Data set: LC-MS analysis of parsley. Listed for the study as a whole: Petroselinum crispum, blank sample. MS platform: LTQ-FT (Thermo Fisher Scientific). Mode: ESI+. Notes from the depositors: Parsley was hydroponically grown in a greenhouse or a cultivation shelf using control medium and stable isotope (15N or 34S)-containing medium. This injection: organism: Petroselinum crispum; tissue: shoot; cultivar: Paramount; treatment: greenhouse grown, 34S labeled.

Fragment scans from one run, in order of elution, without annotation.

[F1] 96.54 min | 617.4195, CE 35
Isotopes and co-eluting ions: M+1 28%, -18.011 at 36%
600.4054=100.0  582.4932=32.8  601.1146=16.6  288.2412=16.2  349.1706=15.9  432.0951=12.8  576.5771=12.4  372.4293=11.5  396.9662=10.9  203.8833=10.8  558.2823=10.2  257.2755=10.2  277.2604=10.0  282.0670=10.0

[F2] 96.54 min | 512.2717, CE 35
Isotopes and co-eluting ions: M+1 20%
493.8731=100.0  449.4768=86.1  494.5091=64.6  308.1735=60.0  410.3420=58.6  485.2762=49.1  466.8067=44.7  214.1624=43.2  270.2029=39.2  495.2414=38.9  395.2739=38.5  425.0215=38.4  470.2952=37.0  365.0311=32.6

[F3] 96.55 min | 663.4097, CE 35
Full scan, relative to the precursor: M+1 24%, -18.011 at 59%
645.3441=100.0  607.4132=44.3  522.2563=22.0  501.4160=18.8  551.3549=17.1  563.3516=15.1  627.2614=12.2  533.3218=11.3  531.2274=10.3  603.5325=10.0  271.2058=9.1  601.7960=8.1  543.4001=7.8  435.3973=7.6

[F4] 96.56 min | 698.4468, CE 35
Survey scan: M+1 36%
502.4011=100.0  646.4107=82.2  501.5378=25.7  680.7261=25.0  664.4188=18.4  681.5407=17.4  663.6740=16.6  484.5516=14.3  520.3642=13.6  625.3752=12.3  645.3069=8.0  557.3181=6.6  335.2115=5.0  381.1619=4.9

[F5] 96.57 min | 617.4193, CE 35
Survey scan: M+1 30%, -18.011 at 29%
599.3938=100.0  431.3705=16.9  441.3792=11.5  575.5676=9.3  221.1789=9.2  581.5435=8.6  377.2543=7.8  557.4393=7.5  427.3495=7.3  541.4230=7.0  233.2773=6.8  351.1641=6.3  385.4753=6.3  273.2702=6.0

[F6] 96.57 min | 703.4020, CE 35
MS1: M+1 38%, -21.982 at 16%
425.2214=100.0  519.4305=81.1  491.3689=57.2  453.3530=19.5  684.8768=5.6  541.4693=3.9  685.7781=2.2

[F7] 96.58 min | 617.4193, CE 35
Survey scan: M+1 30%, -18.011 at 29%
600.2715=100.0  582.5810=30.5  601.3884=15.0  586.9026=12.4  383.3561=11.6  319.2222=11.3  225.1166=10.2  583.6917=9.9  236.1878=9.2  598.5388=9.2  183.1934=9.1  396.2099=8.8  516.4226=8.7  307.2925=8.6

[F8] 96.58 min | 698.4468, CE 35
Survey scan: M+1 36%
647.4120=100.0  503.4205=84.1  682.4850=23.8  502.4681=22.0  501.5379=17.8  664.6393=13.2  683.2889=11.8  447.3687=11.7  655.6538=11.2  654.3976=10.5  524.4282=9.7  453.1978=9.6  419.4589=9.0  506.5851=8.4

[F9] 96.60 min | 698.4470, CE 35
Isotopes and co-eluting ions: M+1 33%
502.5079=100.0  646.4426=77.3  501.4999=44.2  680.7402=13.0  645.3528=12.4  664.4748=11.1  484.4791=8.6  610.5112=7.5  519.9165=7.0  551.1555=6.2  410.5046=5.9  663.2227=4.9  628.4570=4.7  566.4303=4.5

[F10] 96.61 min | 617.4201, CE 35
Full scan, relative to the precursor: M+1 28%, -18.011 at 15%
599.4589=100.0  431.3290=17.0  559.5051=14.4  309.0810=11.3  355.1879=8.1  223.2328=8.0  581.5722=7.4  247.1302=7.3  525.4328=7.2  367.2017=6.5  208.9810=5.4  575.5685=5.3  471.7706=5.2  225.2690=5.1

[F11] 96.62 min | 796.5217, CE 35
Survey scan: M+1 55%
491.3015=100.0  736.3283=99.1  778.6762=77.6  759.1124=61.5  466.3624=51.2  710.5740=36.6  488.3245=30.1  329.3307=28.3  460.4116=26.5  776.2064=24.6  747.9022=24.4  493.1465=23.5  685.5258=23.1  467.2615=22.9

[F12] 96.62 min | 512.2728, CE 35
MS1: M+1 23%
494.2310=100.0  411.2020=51.5  455.9626=47.5  281.2127=44.1  485.5195=42.6  458.6942=41.3  308.2845=34.7  453.4761=33.7  396.6949=30.2  476.9107=29.1  373.9415=28.9  380.0263=28.0  259.1399=27.6  423.2161=25.5

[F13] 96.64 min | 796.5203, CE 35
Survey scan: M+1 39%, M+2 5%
491.3687=100.0  581.4003=63.0  617.5391=50.8  653.3458=50.2  760.4984=50.0  606.5000=49.8  778.8116=48.8  329.0787=46.1  599.4435=42.3  750.4833=35.5  461.3330=32.7  723.0836=31.1  733.6571=31.1  769.6182=30.3

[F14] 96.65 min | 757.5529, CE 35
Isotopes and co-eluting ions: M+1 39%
595.3754=100.0  739.1229=64.1  501.3666=60.0  711.1064=53.2  666.7792=32.4  579.0731=26.6  268.9880=24.1  545.2986=21.3  363.2223=20.3  443.3033=19.5  609.4043=19.3  683.5361=18.3  725.0866=17.9  567.2006=17.8

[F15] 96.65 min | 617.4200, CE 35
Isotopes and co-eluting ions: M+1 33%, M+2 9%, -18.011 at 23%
599.4438=100.0  431.3685=23.3  575.4064=21.0  377.2939=15.9  559.4127=15.6  581.5177=13.3  557.4948=9.4  325.0324=9.2  413.4988=8.7  221.0677=8.5  600.4646=8.2  507.3478=7.7  351.0400=6.9  427.3545=6.0

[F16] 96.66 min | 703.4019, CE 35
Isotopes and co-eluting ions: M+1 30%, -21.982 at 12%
425.3030=100.0  519.4462=79.1  491.3105=39.5  453.2751=14.8  685.1542=7.3  541.4413=3.9  520.4719=3.2

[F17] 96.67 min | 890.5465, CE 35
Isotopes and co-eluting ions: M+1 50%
531.4186=100.0  675.4931=64.4  854.5724=32.6  693.4153=31.0  789.7759=12.9  513.4726=12.9  754.1000=11.9  610.1302=11.8  811.2836=11.3  840.1710=10.1  701.7240=9.5  563.5455=9.3  336.3478=8.7  457.6572=8.1

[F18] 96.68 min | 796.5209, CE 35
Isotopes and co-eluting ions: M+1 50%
547.3692=100.0  491.2549=54.1  581.4669=37.4  750.5560=34.1  769.7773=34.1  548.4265=28.1  760.7495=25.2  466.1940=24.3  766.4619=19.3  598.3088=16.8  645.4020=16.6  781.5933=16.6  646.5380=16.5  778.5903=16.2

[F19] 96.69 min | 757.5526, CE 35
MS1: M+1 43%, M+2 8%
595.4049=100.0  739.2443=97.6  616.5561=58.7  573.5257=45.4  740.3847=39.6  637.5294=38.5  479.4362=38.1  539.0281=35.8  636.5622=28.8  475.2525=27.9  280.7556=25.3  525.3513=23.2  409.1798=21.7  493.2650=21.4

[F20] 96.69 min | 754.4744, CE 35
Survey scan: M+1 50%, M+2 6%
557.3797=100.0  736.3194=30.3  701.4097=21.7  335.2112=20.8  719.1945=17.2  539.4674=16.0  592.2112=14.5  489.3917=12.3  575.4883=11.8  642.6382=10.1  521.5652=8.4  494.4147=7.9  297.1634=7.8  433.0303=7.5

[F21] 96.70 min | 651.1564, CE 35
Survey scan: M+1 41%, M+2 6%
271.0450=100.0  519.0613=56.5  565.1534=5.2  433.0572=4.0  632.8644=3.8  475.0757=3.0  381.2739=2.6  403.2067=2.5

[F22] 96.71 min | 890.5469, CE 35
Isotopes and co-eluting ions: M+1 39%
531.4387=100.0  675.2715=65.2  854.5526=31.4  513.5739=19.9  657.3278=16.3  719.3592=13.2  720.4099=12.4  689.7485=11.7  591.7021=11.2  830.1649=11.0  728.3500=9.6  349.1522=9.0  475.3185=8.1  656.3483=7.8

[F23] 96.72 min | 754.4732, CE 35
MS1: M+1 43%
557.4366=100.0  592.3439=23.1  539.3500=21.3  489.4929=17.2  700.9919=16.7  718.5810=16.5  736.2668=13.6  683.4582=11.5  335.1676=11.1  485.4778=10.9  436.1412=10.5  719.4547=9.9  513.2808=9.1  447.5267=8.5

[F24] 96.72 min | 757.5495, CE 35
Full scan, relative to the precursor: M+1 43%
595.4719=100.0  739.2354=58.3  585.6163=51.9  616.4262=34.8  725.2653=32.3  722.7169=29.2  410.3687=24.4  507.4627=24.3  721.3605=22.3  505.2744=21.3  286.9495=19.8  499.5577=19.4  711.1373=19.0  545.3305=18.5

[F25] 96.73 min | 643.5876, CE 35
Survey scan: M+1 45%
625.3917=100.0  624.7372=28.4  318.1404=26.3  503.2275=26.0  599.5034=24.9  339.2255=20.2  616.6313=17.0  555.4262=16.4  429.1028=15.7  551.1131=14.8  509.2411=14.4  626.4000=13.5  381.2566=13.3  559.1851=13.3

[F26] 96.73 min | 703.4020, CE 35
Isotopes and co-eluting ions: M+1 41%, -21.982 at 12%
425.2078=100.0  519.3442=65.4  491.3350=29.9  453.3063=7.1  685.2484=6.3  520.2998=2.3  426.1366=2.0

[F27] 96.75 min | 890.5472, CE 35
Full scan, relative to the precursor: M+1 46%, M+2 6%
531.4425=100.0  675.5599=53.1  855.6476=17.8  842.3380=17.6  862.0322=16.4  728.4120=16.2  713.1430=14.2  681.3431=13.8  527.2133=13.4  404.2264=12.1  491.2806=11.9  639.3615=11.9  843.7505=11.7  407.3447=10.5

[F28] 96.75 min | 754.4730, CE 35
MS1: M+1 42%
557.4167=100.0  489.4469=22.1  539.3889=20.8  592.3458=19.2  719.2781=11.1  335.4092=8.5  575.3258=8.2  736.2640=6.7  735.5052=6.2  633.3462=6.1  297.2528=5.9  659.9990=5.6  403.0385=5.5  472.7195=4.6

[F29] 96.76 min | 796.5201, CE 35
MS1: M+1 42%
491.2698=100.0  329.2191=69.1  769.7036=45.3  779.6567=29.5  669.4833=23.1  547.4725=22.2  723.3951=15.8  263.2675=15.2  665.3138=14.8  589.0627=13.6  377.3287=12.8  634.9808=12.5  265.8197=11.3  625.3481=11.2

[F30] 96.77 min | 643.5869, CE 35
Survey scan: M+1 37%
625.5181=100.0  555.5117=26.7  628.1077=18.4  553.8278=17.5  579.2844=17.3  336.0461=16.5  513.2396=16.2  251.1427=16.1  568.9469=15.6  613.5053=15.3  395.1356=14.6  531.4539=13.1  391.3620=13.1  383.7772=12.8

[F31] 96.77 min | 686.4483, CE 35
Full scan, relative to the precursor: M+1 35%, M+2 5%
489.3134=100.0  650.5305=22.9  633.3533=21.9  669.1019=15.5  651.2459=13.5  625.7765=11.1  533.8546=10.5  412.1954=9.7  652.6246=9.6  600.0773=8.4  422.2654=8.3  411.2078=8.2  389.2100=8.0  335.3900=7.7

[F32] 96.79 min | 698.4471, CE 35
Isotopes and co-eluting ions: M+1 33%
501.3331=100.0  645.4257=36.8  519.4527=12.3  483.3875=10.6  663.4286=6.6  662.7520=5.0  409.4525=5.0  627.4108=4.1  680.2485=3.8  335.1941=3.7  427.3162=2.0

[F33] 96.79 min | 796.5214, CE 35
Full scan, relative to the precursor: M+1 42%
329.3799=100.0  491.1827=95.6  547.3661=92.7  779.3839=61.8  737.3759=36.2  385.6905=32.0  582.5317=31.3  527.3777=29.8  631.6503=22.7  655.5706=22.4  458.9788=21.9  353.1564=21.8  744.0925=20.7  723.5745=20.4

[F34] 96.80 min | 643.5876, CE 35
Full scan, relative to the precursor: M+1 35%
625.2867=100.0  594.6769=25.6  227.0572=22.2  276.9113=20.8  583.2751=20.0  254.9654=19.1  372.2012=18.4  608.3166=17.2  575.7533=16.6  597.1523=15.3  331.1367=15.1  281.1252=14.3  555.6107=13.7  417.2811=13.5

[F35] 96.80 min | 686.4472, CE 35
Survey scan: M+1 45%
489.4176=100.0  651.1285=31.7  626.3638=27.4  633.4315=23.7  667.9777=21.4  507.3608=10.4  605.4509=10.0  640.2631=8.5  585.3112=8.1  551.4913=8.1  498.4930=8.0  588.6093=7.2  508.5607=6.7  568.0908=6.6

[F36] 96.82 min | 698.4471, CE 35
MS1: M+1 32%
501.4264=100.0  645.3065=28.6  483.4030=11.4  519.4784=8.6  663.2036=8.1  409.4068=4.8  609.4484=3.1  335.3806=2.5  391.3174=2.5  680.3282=2.4

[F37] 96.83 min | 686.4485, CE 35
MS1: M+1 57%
489.3511=100.0  651.1001=38.5  668.7305=37.7  626.7460=25.0  633.3658=18.7  370.0433=17.2  598.0728=16.8  642.6527=15.1  451.2826=14.4  625.4699=13.7  368.1763=12.5  365.2218=11.9  507.3145=11.7  618.8831=11.4

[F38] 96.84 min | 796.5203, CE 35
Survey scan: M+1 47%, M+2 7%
491.3226=100.0  329.2400=58.6  779.5094=34.2  737.3260=29.2  417.2603=28.3  637.8231=26.0  249.2750=25.1  598.6109=23.5  744.4359=22.7  652.4653=22.6  761.0019=22.4  607.4490=21.0  591.3256=17.8  447.0353=15.7

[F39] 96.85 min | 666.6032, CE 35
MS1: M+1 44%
631.2089=100.0  255.2888=74.8  648.4964=65.5  294.8922=48.0  634.2065=43.5  520.7285=40.2  357.4339=36.4  535.1779=36.1  310.9344=34.0  289.2032=33.3  410.3882=31.3  301.1193=30.6  635.6085=29.6  609.4644=29.1

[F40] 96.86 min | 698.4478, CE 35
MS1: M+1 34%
501.3949=100.0  645.2974=32.8  483.3885=10.9  519.3560=9.4  663.3290=6.4  335.2752=3.4  680.1801=2.8  662.3269=2.4  627.4920=2.4  241.2320=2.2

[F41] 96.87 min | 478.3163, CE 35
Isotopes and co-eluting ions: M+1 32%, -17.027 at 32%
460.5307=100.0  461.2368=55.0  469.1940=46.7  442.8995=31.9  424.9437=30.5  337.0564=26.6  450.3580=24.0  419.4213=22.7  402.6528=21.3  459.3564=20.6  363.0928=20.3  391.2749=19.9  296.2277=19.6  270.0428=19.4

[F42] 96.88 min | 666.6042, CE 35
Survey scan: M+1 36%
648.5223=100.0  541.1928=26.0  386.2718=20.6  265.1688=20.3  380.1945=19.4  413.1589=18.4  632.1359=17.6  526.8833=17.2  533.1405=16.9  459.1578=15.6  539.2614=14.0  645.8140=14.0  630.9630=12.8  458.2638=12.6

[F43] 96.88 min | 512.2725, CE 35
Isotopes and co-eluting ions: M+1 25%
452.3688=100.0  457.7200=68.5  365.4081=64.6  481.3005=63.3  226.2098=54.1  424.4665=46.7  494.5630=44.7  456.4027=44.4  468.1744=39.2  495.4129=38.3  283.1744=31.7  330.1516=30.9  422.9187=27.8  270.2128=25.8

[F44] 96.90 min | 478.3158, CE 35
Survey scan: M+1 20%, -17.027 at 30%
460.2957=100.0  421.2355=22.2  442.9055=22.0  344.9954=16.3  272.0327=15.1  374.2768=10.5  461.3122=9.6  348.9285=9.1  432.0149=8.6  144.9642=8.6  307.2635=8.4  419.2194=8.3  370.0765=7.9  214.1595=7.3

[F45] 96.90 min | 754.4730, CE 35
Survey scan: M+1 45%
558.4612=100.0  737.2492=73.7  592.6380=27.7  643.6334=25.7  540.4117=24.8  737.9740=23.0  720.3619=19.5  499.5573=18.6  702.3526=18.5  465.4843=18.0  595.7128=17.4  593.4549=17.2  574.7483=16.6  302.2212=14.8

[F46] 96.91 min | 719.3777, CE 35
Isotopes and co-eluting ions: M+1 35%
557.4762=100.0  584.3029=91.6  701.4936=54.1  539.4523=46.8  700.8513=42.1  583.3076=39.9  682.9686=35.1  584.9355=26.8  659.3144=25.2  441.1279=23.4  661.1699=15.5  555.2802=14.5  492.5145=14.4  221.9553=12.1

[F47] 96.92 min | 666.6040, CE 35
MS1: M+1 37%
649.2087=100.0  648.4221=95.7  311.3422=64.1  577.3896=47.3  451.1524=45.9  619.0018=44.0  592.3321=38.1  369.1730=34.8  634.4059=30.9  560.9848=29.8  516.5302=28.6  533.3742=28.2  549.0043=28.1  613.3597=26.0

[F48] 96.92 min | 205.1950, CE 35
149.1335=100.0  121.0061=53.9  135.0772=44.9  108.9821=38.1  94.9472=27.3  163.1682=19.0  122.9839=14.3  80.9999=11.6  107.0515=9.0  177.1673=4.8

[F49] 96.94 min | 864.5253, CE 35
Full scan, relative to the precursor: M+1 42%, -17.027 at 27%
846.7582=100.0  847.5811=48.0  479.0685=34.6  717.0871=33.5  845.6817=28.8  614.5972=27.6  585.9283=23.1  477.3966=22.5  611.5025=20.6  682.7211=20.6  492.7539=18.1  765.9260=18.0  560.6447=17.2  751.1788=17.2

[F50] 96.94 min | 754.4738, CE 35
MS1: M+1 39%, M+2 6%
558.5391=100.0  737.3285=42.1  540.6005=33.2  448.4319=26.0  547.3120=20.9  574.5723=20.7  567.3069=18.5  705.2379=17.6  593.6183=16.1  539.3361=14.4  718.7957=13.4  702.6706=12.4  697.3326=12.1  298.9880=10.7

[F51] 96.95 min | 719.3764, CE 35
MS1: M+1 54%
557.4009=100.0  584.3837=63.5  701.6210=44.2  583.5648=39.9  441.2675=30.3  539.5814=25.9  700.4630=21.3  659.5913=21.2  379.2506=14.6  419.3795=9.9  683.3998=8.5  675.6623=8.1  682.5385=8.0  437.2351=7.8

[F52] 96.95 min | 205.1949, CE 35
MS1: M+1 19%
149.1371=100.0  121.0020=61.2  135.0407=48.6  108.9888=41.0  94.9612=30.1  123.0039=16.8  163.1351=13.6  80.9507=11.9  107.0215=8.9  177.1332=4.3  110.9876=2.0

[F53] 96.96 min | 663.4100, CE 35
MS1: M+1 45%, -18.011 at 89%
645.5236=100.0  522.3575=63.4  501.3042=50.2  644.8395=42.2  607.3360=41.7  551.3277=28.0  385.2597=24.0  575.4073=23.6  627.6567=22.0  427.5234=20.6  591.3385=19.5  605.4307=19.2  610.5798=16.0  499.3821=15.1

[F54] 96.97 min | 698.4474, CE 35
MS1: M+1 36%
502.3372=100.0  646.1987=49.1  501.2347=24.3  664.3785=16.2  681.1096=11.0  520.3509=5.8  484.2738=5.6  681.8672=4.2  602.3763=3.4  448.5367=3.3  493.0936=3.2  643.4614=3.1  565.4116=3.1  395.3497=3.0

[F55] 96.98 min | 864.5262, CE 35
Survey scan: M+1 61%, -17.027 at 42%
847.2283=100.0  682.9921=34.5  804.5154=30.3  846.1890=22.4  675.2601=21.0  752.2975=18.7  339.3798=16.7  446.0653=16.4  652.4787=16.1  800.7306=15.5  565.1035=15.4  637.6080=14.2  834.2159=13.5  689.8212=12.9

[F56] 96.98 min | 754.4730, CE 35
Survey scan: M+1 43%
558.4898=100.0  737.5198=41.0  557.8007=36.6  490.3945=35.6  565.1164=32.7  702.2986=27.6  540.5953=27.5  718.9595=23.7  407.0832=20.8  501.2255=18.6  585.4868=17.4  523.3135=16.9  643.7031=16.7  439.1367=15.1

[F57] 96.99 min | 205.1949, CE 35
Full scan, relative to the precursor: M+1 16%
149.0492=100.0  121.0176=56.9  135.0661=44.9  108.9649=39.5  94.9817=31.5  123.0740=16.9  163.0904=15.1  80.9957=11.1  107.0662=8.6  177.1609=3.7  93.0981=2.4

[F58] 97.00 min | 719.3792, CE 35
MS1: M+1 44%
557.4301=100.0  584.2108=91.7  701.5682=61.9  539.3984=55.4  673.2557=22.0  583.0918=21.5  441.2586=17.9  505.4753=17.4  469.4417=13.6  555.3062=13.5  687.3863=13.0  581.4957=12.7  584.9452=12.4  700.2617=12.0

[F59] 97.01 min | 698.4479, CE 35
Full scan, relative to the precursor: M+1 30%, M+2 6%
502.4104=100.0  646.5369=58.7  501.3185=32.3  681.4412=28.9  664.2753=18.2  484.5089=12.4  520.4217=10.9  600.5565=9.6  663.4177=7.5  583.3917=7.2  483.3048=6.9  407.4836=6.8  455.3265=6.1  653.5051=5.7

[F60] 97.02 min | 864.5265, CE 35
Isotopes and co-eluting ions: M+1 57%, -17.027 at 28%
847.2286=100.0  683.1510=17.2  493.4304=14.7  820.7429=14.1  766.3871=14.1  665.0078=12.5  618.2890=10.5  831.7225=9.5  662.4164=9.3  804.3951=9.2  652.4668=8.9  845.9293=8.6  647.3995=7.9  624.6058=7.7

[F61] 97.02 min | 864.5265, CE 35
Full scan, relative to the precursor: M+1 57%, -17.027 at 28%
848.1081=100.0  847.4307=90.2  684.0320=49.1  820.5352=47.9  779.5341=45.2  833.5474=42.0  403.2630=36.7  549.2035=36.4  805.6846=32.7  445.0701=27.0  731.2911=26.6  735.6215=26.5  601.5562=25.8  651.7165=25.7

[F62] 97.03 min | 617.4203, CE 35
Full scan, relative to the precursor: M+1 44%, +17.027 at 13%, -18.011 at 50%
599.4730=100.0  559.5875=23.5  221.1803=18.8  581.6342=16.5  391.2379=15.2  557.5004=15.1  377.4177=14.9  555.2029=13.1  573.3929=12.5  431.3148=10.1  529.4273=9.4  427.3163=9.3  311.2482=8.9  483.1991=8.6

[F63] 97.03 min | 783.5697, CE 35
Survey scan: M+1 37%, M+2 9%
765.3849=100.0  619.5078=49.1  737.5279=45.0  489.4377=22.5  601.4205=22.3  591.5002=22.0  507.3965=21.9  747.2198=20.7  525.4549=18.5  739.4263=18.4  709.5488=17.6  723.7042=16.1  766.2900=15.0  608.8193=12.7

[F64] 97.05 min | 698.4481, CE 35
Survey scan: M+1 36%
502.4923=100.0  646.2598=48.1  501.5977=33.7  681.0419=30.7  664.3114=28.7  520.1447=12.8  483.8584=11.7  415.2305=6.4  610.7021=5.7  407.2220=5.4  448.1405=5.3  628.5910=4.8  335.3853=4.7  681.8219=4.3

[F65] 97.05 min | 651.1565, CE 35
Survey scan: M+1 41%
271.0966=100.0  519.2579=57.8  565.1093=4.5  433.1169=4.5  475.1962=3.1  633.3870=2.9

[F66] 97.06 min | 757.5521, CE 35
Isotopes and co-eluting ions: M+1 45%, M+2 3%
721.3584=100.0  439.4970=64.0  359.2685=61.5  739.1935=49.6  560.2285=46.8  581.7858=45.7  383.3655=41.1  587.3652=41.0  476.5466=35.4  591.4335=34.1  568.1276=33.4  471.2509=30.7  287.0543=30.2  696.5061=29.9

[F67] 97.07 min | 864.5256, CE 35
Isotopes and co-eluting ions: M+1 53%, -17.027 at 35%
848.2587=100.0  687.3753=33.4  313.2043=33.2  276.2090=31.1  735.4317=29.4  577.4472=28.1  691.2237=27.1  397.9207=26.6  847.4305=23.9  685.1669=20.4  830.9818=20.4  805.4360=20.1  455.4985=19.7  502.7353=19.3

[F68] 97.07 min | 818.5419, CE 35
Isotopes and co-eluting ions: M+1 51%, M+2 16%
656.5377=100.0  655.6133=66.1  614.5301=49.3  759.9599=40.2  585.9874=39.2  722.4615=37.5  627.3399=31.3  801.6769=28.9  590.5875=27.4  493.5856=25.6  652.0571=25.2  598.2931=22.6  507.5266=20.7  800.5784=18.8

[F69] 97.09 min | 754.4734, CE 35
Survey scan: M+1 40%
557.3937=100.0  539.3970=29.6  592.2026=16.1  575.2719=13.2  719.4586=13.0  489.3714=10.9  701.2424=10.1  736.1778=9.4  335.3408=8.8  521.2870=8.0  447.4568=6.8  465.4443=5.2  697.3286=4.9  529.3323=4.2

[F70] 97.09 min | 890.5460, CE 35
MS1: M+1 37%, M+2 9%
531.3594=100.0  675.3652=49.1  802.2582=43.9  837.4637=28.6  592.4959=25.0  398.4896=24.9  410.2219=21.4  440.4472=20.8  601.3047=20.7  831.5898=19.3  451.3026=18.4  562.3946=18.1  692.0384=17.2  846.6194=17.1

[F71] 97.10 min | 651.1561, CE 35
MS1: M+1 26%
271.0346=100.0  519.0952=60.6  433.0168=5.0  565.1234=5.0  475.0899=3.4  632.3880=2.5

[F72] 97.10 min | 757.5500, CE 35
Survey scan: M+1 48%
739.2267=100.0  626.5565=59.0  385.3094=58.9  672.2770=57.5  497.2287=50.6  541.3544=48.6  653.7018=48.0  644.4163=46.0  557.3893=45.6  729.8110=45.5  491.3613=43.7  270.1467=43.6  727.9611=41.2  343.2407=38.1

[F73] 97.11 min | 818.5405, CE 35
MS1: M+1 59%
800.8343=100.0  774.5864=63.1  758.5023=52.2  629.7260=46.8  656.5596=44.8  672.6823=44.4  775.5208=37.5  242.9435=34.3  800.1104=33.9  559.4881=32.1  655.3542=28.9  583.3546=28.6  519.4954=27.7  639.5543=25.4

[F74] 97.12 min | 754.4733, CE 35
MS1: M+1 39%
557.3871=100.0  539.5656=25.5  489.3732=15.1  592.1337=14.1  575.3245=14.0  719.3622=11.0  574.3947=8.8  735.0703=8.7  701.4161=8.4  736.1342=5.4  529.3871=5.1  713.3090=3.6  335.3489=3.5  718.2187=3.4

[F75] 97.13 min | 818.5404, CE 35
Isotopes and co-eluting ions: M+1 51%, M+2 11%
656.4598=100.0  765.2197=57.1  800.6241=48.0  638.7978=36.0  469.3904=35.4  614.4112=33.9  768.9947=33.1  776.3445=31.7  626.9106=27.8  799.8760=24.0  563.8454=23.8  496.2931=23.7  732.5744=23.3  530.4915=23.0

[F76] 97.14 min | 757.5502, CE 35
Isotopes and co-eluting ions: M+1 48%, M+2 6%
501.5721=100.0  739.6915=91.9  683.3775=91.9  697.6529=89.2  497.5115=60.0  307.3090=51.4  670.0337=46.8  672.4063=46.2  738.4764=45.3  699.6252=45.2  531.6195=43.7  663.0812=41.3  523.3806=40.1  495.3823=38.4

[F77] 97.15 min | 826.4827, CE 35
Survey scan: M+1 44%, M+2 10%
629.3133=100.0  535.3701=42.3  533.3464=33.2  628.7100=30.6  586.8324=19.9  278.7464=17.4  322.8743=16.0  235.0258=13.0  410.7884=12.9  809.1064=10.1  309.0624=9.8  790.7316=8.7  314.9356=8.3  455.1467=7.5

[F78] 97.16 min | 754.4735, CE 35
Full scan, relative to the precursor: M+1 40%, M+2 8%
557.3207=100.0  539.4381=42.1  719.4001=24.6  701.3161=20.2  489.4214=14.4  575.5180=13.7  592.1487=13.2  483.2602=9.8  465.4275=9.5  735.6016=9.4  335.3094=9.1  574.6873=9.0  297.1649=7.0  529.4164=5.5

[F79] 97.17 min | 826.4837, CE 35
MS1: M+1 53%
629.0847=100.0  279.0524=28.2  533.3443=25.8  587.0070=22.3  535.3934=14.4  661.7608=14.2  323.0574=11.7  309.1077=11.3  367.1073=10.5  234.9915=9.6  410.7278=7.6  790.7075=6.8  788.9550=4.5  513.5067=3.8

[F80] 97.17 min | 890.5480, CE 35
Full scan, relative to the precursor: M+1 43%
675.5053=100.0  531.5455=68.4  854.2899=26.1  872.4279=26.0  293.3108=16.6  459.3790=16.2  789.6667=14.7  463.6886=14.7  854.9937=13.5  804.1998=13.4  549.7051=11.8  435.2771=11.7  570.5073=11.7  724.1127=11.7

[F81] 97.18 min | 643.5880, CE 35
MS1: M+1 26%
625.4656=100.0  597.2256=53.2  599.3725=49.3  221.1039=24.8  585.3148=19.7  529.5745=18.8  458.2775=18.6  572.4201=17.9  295.2375=17.3  577.4523=16.7  336.3629=16.6  583.6418=15.8  563.4264=15.7  399.3350=15.4

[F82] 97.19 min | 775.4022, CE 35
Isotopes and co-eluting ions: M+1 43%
757.4997=100.0  739.2687=48.0  535.2162=43.5  607.4667=33.6  756.6198=28.8  687.5559=22.9  629.2636=20.3  496.9883=18.7  345.8346=14.4  653.6178=14.2  568.6060=13.7  589.6169=12.8  420.2495=12.6  657.6293=12.3

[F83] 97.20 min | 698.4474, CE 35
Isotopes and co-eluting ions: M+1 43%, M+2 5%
501.3444=100.0  645.2711=30.8  663.0514=12.8  483.3808=12.4  519.4453=7.5  680.3838=5.8  627.6014=4.1  409.4355=3.4  395.3152=3.1  435.5276=2.7  445.2369=2.7  617.4212=2.5  277.1534=2.4  385.2122=2.3

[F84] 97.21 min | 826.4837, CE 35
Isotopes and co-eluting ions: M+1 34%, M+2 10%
629.1122=100.0  587.0411=24.0  278.8784=18.6  234.7705=16.3  366.9139=15.6  323.0789=15.2  535.5322=13.8  309.1569=11.4  808.6386=10.7  533.3973=10.5  540.8184=6.3  264.8797=6.1  780.4694=5.3  790.9120=4.7

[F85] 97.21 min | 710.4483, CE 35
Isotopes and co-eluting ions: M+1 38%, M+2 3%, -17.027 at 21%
692.0017=100.0  598.5989=51.5  513.4190=45.6  597.3058=25.7  638.9422=20.5  657.5523=20.1  478.6708=19.2  440.3599=19.0  679.3231=18.6  558.3572=18.5  427.0301=17.9  692.8854=16.0  646.4705=15.5  316.2123=14.7

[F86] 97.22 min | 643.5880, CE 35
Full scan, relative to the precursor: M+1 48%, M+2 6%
625.4055=100.0  583.2467=39.9  355.1790=35.3  555.3690=28.7  537.7931=22.8  607.5583=21.5  271.2552=20.1  335.3237=18.4  626.4429=16.2  439.3864=16.1  531.4012=15.9  498.4109=15.5  594.1417=15.1  541.6817=14.4

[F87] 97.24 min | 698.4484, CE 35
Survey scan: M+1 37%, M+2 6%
501.4556=100.0  645.3404=39.8  663.1703=8.8  627.3553=7.6  680.3121=6.8  409.3342=5.0  519.3889=4.7  483.0150=4.2  543.6363=3.1  681.3517=2.9  347.4261=2.9  353.1024=2.8  312.8813=2.7  307.3828=2.3

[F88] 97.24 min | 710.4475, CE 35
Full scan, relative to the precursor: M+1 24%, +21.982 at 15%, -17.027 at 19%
597.5657=100.0  692.1567=49.5  396.3246=30.0  513.4116=29.5  598.4194=27.3  344.1284=22.0  531.5064=21.8  347.3976=21.5  395.2361=21.1  428.4543=21.1  675.4672=21.0  438.4606=19.6  634.4622=17.6  521.1641=17.2

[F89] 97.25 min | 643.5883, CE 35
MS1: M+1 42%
625.4599=100.0  626.5031=68.8  628.3114=39.3  611.5194=38.8  509.4901=38.0  241.0665=32.8  371.0803=27.2  585.6608=24.6  392.3104=24.2  513.2435=23.9  489.1005=23.4  582.5140=23.4  451.4260=23.0  251.2545=22.9

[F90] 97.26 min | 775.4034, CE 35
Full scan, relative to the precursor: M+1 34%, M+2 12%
757.4849=100.0  497.5088=53.9  643.5244=49.8  481.0573=40.9  389.8813=34.1  678.9554=31.5  716.9736=31.5  738.9383=31.4  383.4405=27.1  531.3694=27.1  563.3032=25.5  517.5073=24.0  743.1475=23.6  439.1119=23.3

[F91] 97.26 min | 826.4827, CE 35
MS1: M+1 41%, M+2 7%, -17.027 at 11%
535.3398=100.0  533.2338=47.2  629.3426=19.8  630.2155=18.1  536.2592=8.2  366.7678=6.4  511.5322=5.9  368.1740=5.6  323.0094=5.3  279.2216=4.8  583.2260=4.1  437.3945=4.1  791.5010=4.0  795.3194=3.7
